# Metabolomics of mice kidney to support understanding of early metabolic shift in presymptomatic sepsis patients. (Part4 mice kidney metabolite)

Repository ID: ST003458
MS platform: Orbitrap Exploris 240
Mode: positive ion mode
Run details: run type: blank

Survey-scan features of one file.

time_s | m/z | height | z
790 | 595.373 | 8.1e4 | -
790 | 287.269 | 6.1e4 | -
790 | 533.341 | 5.3e4 | -
791 | 628.499 | 1.8e5 | -
791 | 237.221 | 7.1e4 | -
791 | 103.075 | 7.0e4 | -
791 | 511.328 | 6.7e4 | -
791 | 278.246 | 5.9e4 | -
792 | 136.990 | 8.0e4 | -
792 | 359.243 | 7.7e4 | -
792 | 481.817 | 7.3e4 | -
792 | 121.954 | 6.0e4 | -
792 | 152.969 | 5.4e4 | -
792 | 631.895 | 5.4e4 | -
792 | 343.296 | 7.1e4 | -
792 | 415.211 | 6.9e4 | -
792 | 350.327 | 6.1e4 | -
792 | 282.204 | 6.1e4 | -
792 | 218.211 | 5.6e4 | -
792 | 472.781 | 5.6e4 | -
792 | 157.084 | 5.3e4 | -
793 | 629.504 | 6.6e4 | -
793 | 614.485 | 5.9e4 | -
794 | 452.395 | 1.8e5 | -
794 | 394.352 | 6.1e4 | -
794 | 133.959 | 5.5e4 | -
794 | 397.272 | 7.5e4 | -
794 | 88.022 | 6.3e4 | -
794 | 168.102 | 5.8e4 | -
794 | 203.053 | 5.4e4 | -
795 | 369.384 | 8.8e4 | -
795 | 127.112 | 7.8e4 | -
795 | 557.349 | 7.4e4 | -
795 | 528.768 | 6.4e4 | -
795 | 150.112 | 6.1e4 | -
795 | 142.086 | 5.1e4 | -
796 | 213.185 | 6.3e4 | -
796 | 185.154 | 6.1e4 | -
796 | 143.107 | 6.0e4 | -
796 | 631.393 | 6.0e4 | -
796 | 220.935 | 8.1e4 | -
796 | 512.416 | 7.9e4 | -
796 | 237.148 | 5.5e4 | -
796 | 281.211 | 4.8e4 | -
797 | 584.473 | 2.2e5 | 1
797 | 535.335 | 9.7e4 | -
797 | 365.303 | 6.4e4 | -
797 | 448.350 | 5.3e4 | -
797 | 106.086 | 5.2e4 | -
797 | 270.279 | 4.5e4 | -
798 | 294.920 | 3.9e5 | -
798 | 139.112 | 7.5e4 | -
798 | 552.484 | 6.6e4 | -
798 | 207.159 | 6.5e4 | -
798 | 555.354 | 6.1e4 | -
798 | 187.096 | 6.0e4 | -
798 | 517.779 | 5.8e4 | -
798 | 315.253 | 5.3e4 | -
798 | 337.932 | 5.1e4 | -
798 | 99.080 | 8.1e4 | -
798 | 268.227 | 6.0e4 | -
798 | 135.102 | 5.9e4 | -
798 | 716.436 | 5.6e4 | -
799 | 656.495 | 7.3e4 | -
799 | 246.178 | 7.2e4 | -
799 | 522.598 | 7.0e4 | -
799 | 632.278 | 6.7e4 | -
799 | 207.174 | 5.7e4 | -
799 | 313.310 | 4.8e4 | -
800 | 249.206 | 8.6e4 | -
800 | 230.183 | 6.9e4 | -
800 | 288.290 | 5.4e4 | -
800 | 540.447 | 2.6e5 | 1
800 | 197.117 | 6.6e4 | -
800 | 319.284 | 6.2e4 | -
800 | 287.269 | 5.7e4 | -
801 | 469.329 | 7.0e4 | -
801 | 467.301 | 6.3e4 | -
801 | 267.231 | 5.3e4 | -
802 | 496.421 | 2.6e5 | -
802 | 243.195 | 8.2e4 | -
802 | 109.065 | 8.0e4 | -
802 | 98.079 | 7.7e4 | -
802 | 269.211 | 7.6e4 | -
802 | 415.211 | 6.8e4 | -
802 | 193.122 | 6.7e4 | -
802 | 133.960 | 6.4e4 | -
802 | 760.464 | 6.3e4 | -
802 | 472.781 | 5.4e4 | -
802 | 172.170 | 7.5e4 | -
802 | 163.075 | 7.0e4 | -
802 | 272.258 | 6.8e4 | -
802 | 177.956 | 5.6e4 | -
802 | 181.987 | 5.6e4 | -
802 | 267.158 | 5.4e4 | -
803 | 193.970 | 5.5e4 | -
803 | 210.110 | 5.3e4 | -
804 | 612.468 | 9.1e4 | -
804 | 230.890 | 7.5e4 | -
804 | 448.350 | 6.4e4 | -
